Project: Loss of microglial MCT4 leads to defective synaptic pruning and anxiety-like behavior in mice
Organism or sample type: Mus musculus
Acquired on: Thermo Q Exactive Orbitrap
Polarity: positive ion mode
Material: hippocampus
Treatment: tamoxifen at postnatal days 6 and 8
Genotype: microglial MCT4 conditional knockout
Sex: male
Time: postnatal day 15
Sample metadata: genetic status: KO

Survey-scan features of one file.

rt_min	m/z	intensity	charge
3.27	224.128	3.1e3	-
3.27	229.137	2.6e3	-
3.27	84.284	2.4e3	-
3.28	90.977	5.2e4	-
3.28	194.118	1.3e4	-
3.28	110.522	5.9e3	-
3.28	373.236	4.3e3	-
3.28	83.168	2.2e3	-
3.29	284.295	4.8e4	1
3.31	310.311	7.5e4	1
3.31	122.925	7.4e4	-
3.31	79.990	5.6e4	-
3.31	106.046	4.5e4	-
3.31	86.097	4.2e4	-
3.31	103.955	4.0e4	-
3.31	106.951	1.9e4	-
3.31	258.900	1.4e4	-
3.31	190.912	1.0e4	-
3.31	88.112	9.9e3	-
3.31	206.886	9.7e3	-
3.31	124.923	9.7e3	-
3.31	108.081	9.4e3	-
3.31	144.988	7.5e3	-
3.31	359.241	7.4e3	-
3.31	94.065	6.4e3	-
3.31	146.975	5.4e3	-
3.31	256.152	5.1e3	-
3.31	354.319	4.9e3	-
3.31	174.938	4.7e3	-
3.31	276.872	4.1e3	-
3.31	410.849	4.0e3	-
3.31	847.545	3.9e3	-
3.31	845.529	2.9e3	-
3.31	87.092	2.9e3	-
3.31	494.810	2.7e3	-
3.31	112.087	2.6e3	-
3.31	146.988	2.4e3	-
3.31	526.758	2.2e3	-
3.31	112.051	2.2e3	-
3.32	69.045	2.2e5	-
3.32	153.139	1.6e5	-
3.32	344.201	2.9e4	1
3.32	796.526	1.3e4	1
3.32	530.325	5.8e3	-
3.32	97.076	5.4e3	-
3.32	463.332	5.1e3	-
3.32	81.393	4.6e3	-
3.32	786.506	4.6e3	-
3.32	117.110	3.9e3	-
3.32	89.841	3.7e3	-
3.32	89.507	3.6e3	-
3.32	385.179	3.1e3	-
3.32	388.306	3.1e3	-
3.32	813.524	2.9e3	-
3.32	797.588	2.7e3	-
3.32	299.111	2.4e3	-
3.32	89.393	2.4e3	-
3.32	552.307	2.1e3	-
3.32	81.045	1.3e5	-
3.32	113.071	1.1e5	-
3.32	140.082	5.3e4	-
3.32	85.040	5.0e4	-
3.32	99.055	4.6e4	-
3.32	179.093	1.7e4	-
3.32	95.061	1.6e4	-
3.32	71.061	1.4e4	-
3.32	98.071	8.7e3	-
3.32	117.066	6.1e3	-
3.32	148.087	4.9e3	-
3.32	75.055	4.2e3	-
3.32	100.039	3.7e3	-
3.32	94.053	3.0e3	-
3.33	110.060	5.7e3	-
3.36	103.955	2.8e4	-
3.36	383.331	1.0e4	-
3.36	217.105	3.9e3	-
3.37	848.541	2.2e3	-
3.38	101.068	3.1e3	-
3.38	99.055	7.1e3	-
3.38	84.619	3.2e3	-
3.38	792.494	2.7e3	-
3.39	336.326	2.5e4	-
3.39	100.063	1.3e4	-
3.39	85.040	1.3e4	-
3.41	146.974	4.1e3	-
3.41	802.537	4.0e3	-
3.41	566.551	3.0e3	-
3.41	407.756	2.7e3	-
3.41	745.558	2.2e3	-
3.42	788.522	9.0e3	1
3.42	356.201	6.0e3	-
3.42	872.539	4.7e3	1
3.42	445.121	4.0e3	-
3.42	818.508	2.7e3	-
3.42	89.393	2.7e3	-
3.42	462.147	2.7e3	-
3.42	787.510	2.2e3	-
3.42	132.987	2.2e3	-
3.43	90.977	1.5e5	1
3.43	80.948	6.7e4	-
3.43	483.076	6.1e4	1
3.43	467.102	2.6e4	1
3.43	105.954	2.0e4	-
3.43	770.511	1.3e4	1
3.43	84.058	1.1e4	-
3.43	820.526	1.0e4	1
3.43	729.591	1.0e4	-
3.43	799.545	7.8e3	-
3.43	324.244	7.3e3	-
3.43	812.521	5.3e3	-
3.43	518.322	4.7e3	-
3.43	84.619	4.2e3	-
3.43	130.087	2.4e3	-
3.43	312.326	2.3e3	-
3.43	819.070	2.2e3	-
3.44	344.263	9.3e3	-
3.44	162.626	3.2e3	-
3.44	793.054	2.8e3	-
3.46	74.071	6.9e4	-
3.47	69.045	2.1e5	-
3.47	74.097	3.3e4	-
3.47	344.280	1.9e4	-
3.47	145.980	1.6e4	-
3.47	144.988	1.2e4	-
3.47	242.284	1.1e4	-
3.47	381.352	5.5e3	-
3.47	822.527	4.4e3	-
3.47	354.286	3.7e3	-
3.47	110.522	3.2e3	-
3.47	226.159	3.1e3	-
3.47	272.259	2.3e3	-
3.48	370.278	5.2e3	-
3.48	118.123	4.0e3	-
3.48	758.223	3.3e3	-
3.49	147.978	7.7e3	-
3.49	90.977	1.5e5	-
3.49	104.107	1.1e5	-
3.49	84.064	7.1e4	-
3.49	84.044	6.9e4	-
3.49	144.977	1.9e4	-
3.49	185.115	1.2e4	-
3.49	146.975	8.9e3	-
3.49	83.058	8.8e3	-
3.49	345.283	5.5e3	-
3.49	89.507	3.3e3	-
3.49	802.538	3.1e3	-
3.49	243.288	2.6e3	-
3.49	101.075	2.6e3	-
3.49	132.102	2.3e3	-
3.49	551.632	2.2e3	-
3.50	113.071	7.2e4	-
3.50	85.040	3.3e4	-
3.50	99.055	1.6e4	-
3.50	72.068	1.4e4	-
3.50	140.082	1.2e4	-
3.50	167.093	4.0e3	-
3.51	152.022	5.3e3	-
3.52	69.045	2.3e5	-
3.52	103.955	7.6e4	-
3.52	105.954	3.2e4	-
3.52	84.058	1.1e4	-
3.52	304.285	9.2e3	-
3.52	288.290	8.2e3	1
3.52	795.573	6.2e3	-
3.52	121.966	3.4e3	-
3.52	810.504	3.3e3	-
3.52	808.076	2.9e3	-
3.52	89.841	2.8e3	-
3.52	286.311	2.4e3	-
3.52	138.058	2.3e3	-
3.52	759.223	2.3e3	-
3.52	494.810	2.1e3	-
3.53	153.139	1.9e5	-
3.53	358.217	1.9e5	1
3.53	828.552	2.5e4	1
3.53	798.542	2.0e4	-
3.53	820.526	1.3e4	1
3.53	797.529	8.3e3	-
3.53	87.062	4.9e3	-
3.53	84.619	4.1e3	-
3.53	820.077	3.5e3	-
3.53	81.393	3.5e3	-
3.53	410.848	3.0e3	-
3.53	426.823	2.8e3	-
3.53	89.617	2.7e3	-
3.53	457.277	2.7e3	-
3.53	666.604	2.4e3	-
3.53	120.081	2.4e3	-
3.55	229.137	2.2e3	-
3.56	113.071	5.3e4	-
3.56	371.316	9.0e3	-
3.57	145.986	7.2e4	-
3.57	393.298	6.8e4	1
3.57	110.020	4.0e4	-
3.57	102.091	3.6e4	-
3.57	86.097	2.4e4	-
3.57	409.272	6.3e3	-
3.57	81.393	3.3e3	-
3.57	342.337	2.8e3	-
3.57	89.393	2.4e3	-
3.58	74.071	3.8e4	-
3.58	79.990	1.8e4	-
3.60	140.082	2.7e4	-
3.60	179.093	1.4e4	-
3.60	148.087	5.2e3	-
3.61	146.981	5.1e5	-
3.61	110.020	3.3e4	-
3.61	85.040	8.2e3	-
3.61	312.326	4.2e3	-
3.62	402.346	4.3e3	-
3.63	106.951	9.0e3	-
3.63	290.848	8.0e3	-
3.63	124.923	5.0e3	-
3.63	747.513	4.0e3	-
3.63	819.573	3.7e3	-
3.63	510.784	2.9e3	-
3.63	170.089	2.8e3	-
3.63	860.616	2.8e3	-
3.63	848.541	2.7e3	-
3.63	898.555	2.7e3	-
3.63	805.054	2.6e3	-
3.63	426.823	2.5e3	-
3.63	428.374	2.5e3	-
3.63	840.525	2.3e3	-
3.64	146.981	5.5e5	-
3.64	153.139	1.6e5	-
3.64	274.873	1.1e4	-
3.64	86.951	8.8e3	-
3.64	84.619	3.7e3	-
3.64	89.841	2.7e3	-
3.64	89.393	2.6e3	-
3.64	342.862	2.5e3	-
3.64	101.067	2.3e3	-
3.64	381.316	2.2e3	-
3.65	850.555	5.8e3	-
3.65	87.062	3.9e3	-
3.65	770.061	2.8e3	-
3.65	779.577	2.7e3	-
3.65	89.617	2.5e3	-
3.65	823.530	2.4e3	-
3.66	144.978	8.1e3	-
3.66	81.393	3.6e3	-
3.66	494.810	2.5e3	-
3.66	121.966	2.5e3	-
3.66	146.981	5.4e5	-
3.66	358.835	2.5e3	-
3.66	125.084	2.3e3	-
3.66	896.540	2.3e3	-
3.67	190.912	6.7e3	-
3.67	702.214	2.8e3	-
3.67	118.123	2.5e3	-
3.68	69.045	2.1e5	-
3.68	104.107	1.3e5	1
3.68	74.071	1.0e5	-
3.68	114.066	8.4e4	1
3.68	84.045	7.1e4	1
3.68	113.071	5.9e4	-
3.68	116.107	5.3e4	-
3.68	122.925	4.1e4	-
3.68	86.097	3.4e4	-
3.68	79.990	3.3e4	-
3.68	106.951	1.2e4	-
3.68	152.022	7.9e3	-
3.68	94.065	5.7e3	-
3.68	206.886	5.3e3	-
3.68	84.911	3.3e3	-
3.68	101.068	3.0e3	-
3.68	120.102	2.4e3	-
3.68	224.128	2.2e3	-
3.69	170.097	4.0e5	-
3.69	110.020	3.8e4	-
3.69	100.112	7.9e3	-
3.69	796.077	3.6e3	-
3.69	81.393	2.9e3	-
3.69	84.619	2.7e3	-
3.69	90.055	2.3e3	-
3.70	179.093	1.5e4	-
3.70	120.056	6.4e3	-
3.71	338.342	4.9e4	1
3.71	84.057	9.0e3	-
3.72	81.045	1.3e5	-
3.72	85.040	5.4e4	-
3.72	140.082	5.0e4	-
3.72	85.076	1.3e4	-
3.72	98.071	1.0e4	-
3.72	155.154	6.2e3	-
3.72	107.060	2.6e3	-
3.72	87.055	2.4e3	-
3.73	153.139	2.4e5	-
3.74	69.045	3.0e5	-
3.74	114.066	1.0e5	-
3.74	74.071	8.2e4	-
3.74	122.925	4.5e4	-
3.74	79.990	3.7e4	-
3.74	74.060	3.1e4	-
3.74	752.558	1.5e4	1
3.74	84.057	1.4e4	-
3.74	775.547	1.2e4	-
3.74	274.873	1.1e4	-
3.74	791.541	1.0e4	-
3.74	258.900	9.2e3	-
3.74	764.524	8.8e3	-
3.74	777.563	7.9e3	-
3.74	740.523	7.5e3	-
3.74	747.514	5.9e3	-
3.74	73.029	5.7e3	-
3.74	726.536	5.6e3	-
3.74	550.629	4.6e3	-
3.74	103.006	4.3e3	-
3.74	790.622	4.0e3	-
3.74	132.048	3.8e3	-
3.74	156.042	3.6e3	-
3.74	786.505	3.1e3	-
3.74	800.551	3.1e3	-
3.75	90.977	1.5e5	-
3.75	814.537	1.3e4	-
3.75	751.547	9.8e3	-
3.75	744.555	8.3e3	-
3.75	137.046	7.7e3	-
3.75	854.569	7.5e3	-
3.75	788.522	7.3e3	-
3.75	84.619	6.0e3	-
3.75	140.011	5.7e3	-
3.75	736.577	5.5e3	-
3.75	807.069	5.3e3	-
3.75	304.285	5.3e3	-
3.75	81.393	5.2e3	-
3.75	795.068	5.2e3	-
3.75	806.061	4.4e3	-
3.75	838.633	4.1e3	1
3.75	89.617	3.8e3	-
3.75	89.841	3.7e3	-
3.75	860.615	2.3e3	-
3.75	820.582	2.2e3	-
3.76	794.564	1.2e4	-
3.76	783.070	7.4e3	-
3.76	730.594	6.8e3	-
3.76	779.543	5.2e3	-
3.76	782.062	5.1e3	-
3.76	817.558	4.6e3	2
3.77	132.003	6.0e5	-
3.77	80.948	4.3e5	-
3.77	372.232	3.2e5	-
3.77	804.553	2.5e5	-
3.77	806.570	2.4e5	1
3.77	808.585	2.4e5	-
3.77	400.342	2.0e5	-
3.77	734.568	1.6e5	-
3.78	760.586	7.2e5	1
3.78	74.060	7.2e5	-
3.78	90.506	6.1e5	-
3.78	86.096	4.9e5	-
3.78	176.144	3.7e5	-
3.78	108.081	2.7e5	-
3.78	194.118	2.5e5	-
3.78	298.274	2.3e5	-
3.78	165.114	2.2e5	-
3.78	148.112	1.9e5	-
3.78	97.076	1.9e5	-
3.78	118.086	1.8e5	-
3.78	733.558	1.7e5	-
3.78	354.932	1.6e5	-
3.78	95.060	1.4e5	-
3.78	127.087	1.2e5	-
3.78	88.112	1.2e5	-
3.78	204.020	7.0e5	-
3.78	130.035	5.6e5	-
3.78	112.967	4.3e5	-
3.78	501.806	1.9e5	-
3.79	195.020	7.7e5	-
3.79	98.961	6.7e5	-
3.79	127.967	6.4e5	-
3.79	400.846	5.7e5	-
3.79	103.955	5.3e5	-
3.79	140.996	5.2e5	-
3.79	185.008	4.7e5	-
3.79	219.033	4.4e5	-
3.79	286.892	4.3e5	-
3.79	72.937	4.2e5	-
3.79	182.012	4.2e5	-
3.79	405.824	3.9e5	-
3.79	563.777	3.5e5	-
3.79	223.015	3.0e5	-
3.79	339.904	2.9e5	-
3.79	211.011	2.6e5	-
3.79	474.845	2.4e5	-
3.79	184.018	2.2e5	-
3.79	443.755	1.8e5	-
3.79	112.516	1.7e5	-
3.79	460.873	1.6e5	-
3.79	758.569	1.6e5	-
3.79	417.847	6.4e5	-
3.79	359.819	6.3e5	-
3.79	190.958	6.1e5	-
3.79	188.958	6.1e5	-
3.79	410.762	6.0e5	2
3.79	112.518	5.4e5	-
3.79	73.532	4.6e5	-
3.79	123.545	4.6e5	-
3.79	94.545	4.5e5	-
